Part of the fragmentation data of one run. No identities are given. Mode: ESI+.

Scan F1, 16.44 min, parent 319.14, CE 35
peak_mz    rel_int
157.14     489
259.31     126
273.11     254
274.19     61
275.24     63
277.29     81
289.18     77
290.86     155
301.10     1000
309.99     139

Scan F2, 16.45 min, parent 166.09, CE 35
peak_mz    rel_int
120.04     1000
124.03     26
149.09     53

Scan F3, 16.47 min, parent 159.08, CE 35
peak_mz    rel_int
90.95      32
96.96      238
98.92      40
113.05     931
114.97     51
116.90     60
117.90     41
131.20     30
140.99     1000
142.05     51

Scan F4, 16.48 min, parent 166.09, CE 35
peak_mz    rel_int
120.09     1000
124.07     22
149.07     59

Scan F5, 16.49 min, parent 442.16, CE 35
peak_mz    rel_int
147.07     67
164.17     57
182.06     154
243.09     249
244.06     824
303.19     118
304.14     126
320.99     88
424.45     139
425.16     1000

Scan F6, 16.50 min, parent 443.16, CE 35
peak_mz    rel_int
182.08     228
243.16     694
244.16     921
245.21     201
303.11     176
304.22     251
423.36     191
424.15     837
425.14     1000
426.22     429

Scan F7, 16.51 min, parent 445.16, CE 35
peak_mz    rel_int
147.06     79
183.13     115
244.26     93
245.17     693
246.23     68
305.29     195
323.20     90
399.15     47
401.29     37
427.08     1000

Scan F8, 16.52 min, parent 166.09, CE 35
peak_mz    rel_int
120.07     1000
124.05     45
147.99     22
149.08     61

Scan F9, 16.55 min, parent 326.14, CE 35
peak_mz    rel_int
231.06     38
248.96     1000
266.11     22
307.40     36
308.28     127
308.90     423

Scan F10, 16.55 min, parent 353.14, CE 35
peak_mz    rel_int
231.06     241
248.98     337
267.18     108
311.24     265
312.38     70
317.06     121
329.02     342
330.20     87
334.41     148
335.10     1000

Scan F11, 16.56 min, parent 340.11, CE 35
peak_mz    rel_int
305.11     138
321.60     21
322.91     1000

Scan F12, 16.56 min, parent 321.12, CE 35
peak_mz    rel_int
189.05     82
204.99     32
231.06     23
265.22     47
271.38     23
275.27     87
277.20     29
285.22     45
303.08     1000
303.99     27

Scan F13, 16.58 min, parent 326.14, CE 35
peak_mz    rel_int
231.13     47
248.98     1000
266.04     24
307.19     41
308.77     649

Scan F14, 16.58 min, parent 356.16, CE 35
peak_mz    rel_int
303.16     76
320.34     101
320.95     1000
337.32     24
338.79     791

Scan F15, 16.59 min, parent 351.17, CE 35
peak_mz    rel_int
104.91     45
230.96     233
249.07     374
267.26     129
309.07     59
311.32     126
316.99     87
329.04     155
334.38     168
335.10     1000

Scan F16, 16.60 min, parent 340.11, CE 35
peak_mz    rel_int
305.19     147
322.91     1000

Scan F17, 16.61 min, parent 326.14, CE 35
peak_mz    rel_int
231.17     39
248.94     1000
249.89     21
266.05     23
307.07     29
308.73     638

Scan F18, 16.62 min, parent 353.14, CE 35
peak_mz    rel_int
105.01     45
230.97     192
248.92     336
267.13     143
309.08     63
311.21     139
317.10     81
329.08     153
330.07     38
334.89     1000

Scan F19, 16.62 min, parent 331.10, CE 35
peak_mz    rel_int
124.92     35
127.09     26
167.04     33
227.14     645
228.99     130
245.23     218
269.28     70
271.07     489
287.23     1000
313.14     77

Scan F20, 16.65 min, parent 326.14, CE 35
peak_mz    rel_int
231.12     43
248.94     1000
250.07     28
266.06     27
307.04     29
308.75     625

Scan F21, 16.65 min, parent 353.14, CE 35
peak_mz    rel_int
230.98     155
249.05     245
267.25     234
309.17     92
311.22     184
312.32     50
317.19     57
329.06     257
330.06     60
334.91     1000

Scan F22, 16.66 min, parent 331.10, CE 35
peak_mz    rel_int
125.08     29
167.14     41
227.16     603
229.09     101
245.20     236
269.24     63
271.08     385
285.18     37
287.20     1000
313.14     82

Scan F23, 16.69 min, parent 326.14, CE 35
peak_mz    rel_int
144.95     21
231.01     38
249.00     1000
250.03     28
307.04     36
308.78     649

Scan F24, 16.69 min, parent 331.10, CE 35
peak_mz    rel_int
227.14     634
229.13     95
245.20     207
267.23     38
269.23     57
271.13     457
285.20     64
287.27     1000
312.53     38
313.20     167

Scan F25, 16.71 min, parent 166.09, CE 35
peak_mz    rel_int
120.05     1000
124.05     38
148.10     23
149.03     53

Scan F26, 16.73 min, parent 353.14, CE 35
peak_mz    rel_int
177.16     187
231.12     107
248.98     150
311.18     243
312.25     94
317.01     188
329.11     359
330.25     115
335.06     1000
336.17     90

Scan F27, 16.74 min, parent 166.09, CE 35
peak_mz    rel_int
120.07     1000
124.03     26
148.95     57

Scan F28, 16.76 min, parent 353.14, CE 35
peak_mz    rel_int
177.10     158
249.00     399
311.31     224
312.27     78
316.95     408
329.14     245
330.14     122
334.38     208
335.09     1000
336.21     125

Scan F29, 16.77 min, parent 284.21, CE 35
peak_mz    rel_int
239.20     1000

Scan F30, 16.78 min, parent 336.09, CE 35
peak_mz    rel_int
290.15     29
300.14     20
300.98     24
318.29     222
318.99     1000
326.98     20

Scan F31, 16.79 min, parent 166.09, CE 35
peak_mz    rel_int
120.10     1000
124.07     33
148.99     63

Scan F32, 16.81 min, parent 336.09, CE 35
peak_mz    rel_int
318.92     1000

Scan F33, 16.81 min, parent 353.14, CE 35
peak_mz    rel_int
177.19     452
248.93     157
311.22     508
312.22     152
317.05     291
329.08     707
330.09     200
334.46     105
335.13     1000
344.05     62

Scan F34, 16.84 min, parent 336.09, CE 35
peak_mz    rel_int
318.90     1000
326.95     24

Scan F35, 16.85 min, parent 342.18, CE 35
peak_mz    rel_int
117.03     182
135.06     36
162.94     795
323.46     73
324.69     1000
332.94     27

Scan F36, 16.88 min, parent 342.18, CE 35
peak_mz    rel_int
117.15     168
162.96     845
323.50     141
324.19     82
324.81     1000

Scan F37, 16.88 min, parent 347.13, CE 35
peak_mz    rel_int
167.07     33
185.14     216
203.08     137
285.28     244
301.17     1000
329.11     90

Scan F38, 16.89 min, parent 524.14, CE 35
peak_mz    rel_int
392.21     1000

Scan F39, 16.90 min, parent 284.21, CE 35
peak_mz    rel_int
239.11     1000
255.20     21
266.15     65
269.36     28

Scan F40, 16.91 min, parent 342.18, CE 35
peak_mz    rel_int
117.05     193
163.00     899
323.42     84
324.23     253
324.85     1000

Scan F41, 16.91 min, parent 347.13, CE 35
peak_mz    rel_int
167.17     26
185.07     199
203.16     125
285.19     244
301.19     1000
329.20     69

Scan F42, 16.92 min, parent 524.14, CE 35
peak_mz    rel_int
348.27     22
392.15     1000

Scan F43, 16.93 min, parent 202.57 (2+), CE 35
peak_mz    rel_int
182.14     1000
190.79     771

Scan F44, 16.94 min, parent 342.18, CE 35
peak_mz    rel_int
117.08     178
162.50     92
163.11     776
323.33     110
324.06     91
324.79     1000

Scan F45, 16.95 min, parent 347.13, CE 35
peak_mz    rel_int
167.15     34
185.08     207
203.08     111
285.20     223
301.20     1000
329.11     64

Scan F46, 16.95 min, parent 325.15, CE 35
peak_mz    rel_int
117.01     608
163.02     1000
177.16     46
249.07     50
279.02     91
281.27     43
282.19     43
289.24     42
306.29     188
307.19     472

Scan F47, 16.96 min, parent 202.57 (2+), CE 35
peak_mz    rel_int
182.12     1000
190.83     792

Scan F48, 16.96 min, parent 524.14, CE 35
peak_mz    rel_int
392.17     1000
506.24     23

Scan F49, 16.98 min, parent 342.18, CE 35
peak_mz    rel_int
117.04     157
162.94     699
323.15     224
323.84     35
324.73     1000

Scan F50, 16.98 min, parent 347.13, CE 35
peak_mz    rel_int
167.09     25
185.19     210
203.08     122
285.24     229
301.19     1000
329.23     70

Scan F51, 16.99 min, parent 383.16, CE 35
peak_mz    rel_int
135.11     190
187.16     136
231.03     59
249.12     61
303.14     58
321.23     78
328.85     48
347.16     180
364.49     245
365.10     1000

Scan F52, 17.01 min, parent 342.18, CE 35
peak_mz    rel_int
117.11     122
162.96     583
297.34     24
305.12     49
323.15     868
323.76     28
324.66     1000

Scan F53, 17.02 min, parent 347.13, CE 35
peak_mz    rel_int
167.19     32
185.09     194
203.12     124
207.18     62
285.24     239
301.20     1000
329.07     169
330.17     44

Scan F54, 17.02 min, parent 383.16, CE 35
peak_mz    rel_int
135.01     153
187.11     107
221.26     45
231.14     46
303.14     42
321.22     100
339.17     42
347.04     186
350.10     51
364.93     1000

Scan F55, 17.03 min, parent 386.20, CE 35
peak_mz    rel_int
162.95     88
237.02     344
258.99     326
276.97     92
294.41     83
295.08     1000
323.09     64
341.23     192
368.08     219
368.89     314

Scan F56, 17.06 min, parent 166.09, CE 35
peak_mz    rel_int
120.08     1000
124.09     34
148.27     22
149.07     47

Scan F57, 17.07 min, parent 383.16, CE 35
peak_mz    rel_int
135.04     141
185.21     239
207.37     114
221.10     212
337.20     133
346.95     236
351.28     107
363.10     104
364.34     314
365.19     1000

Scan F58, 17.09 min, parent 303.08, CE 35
peak_mz    rel_int
139.31     63
140.02     683
141.00     1000
142.02     59
145.06     35
163.08     92
257.07     42
284.35     33
285.27     83
286.29     35

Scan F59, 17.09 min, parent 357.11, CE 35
peak_mz    rel_int
223.08     49
321.20     21
338.16     135
339.18     1000

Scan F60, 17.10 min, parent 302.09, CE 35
peak_mz    rel_int
139.21     51
140.08     1000
144.96     23
163.13     57
284.25     29

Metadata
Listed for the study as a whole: Medicago truncatula, blank sample
MS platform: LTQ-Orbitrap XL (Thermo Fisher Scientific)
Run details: treatment: 15N-labeled; cultivar: Jemalong A17; tissue: shoot; organism: Medicago truncatula
Data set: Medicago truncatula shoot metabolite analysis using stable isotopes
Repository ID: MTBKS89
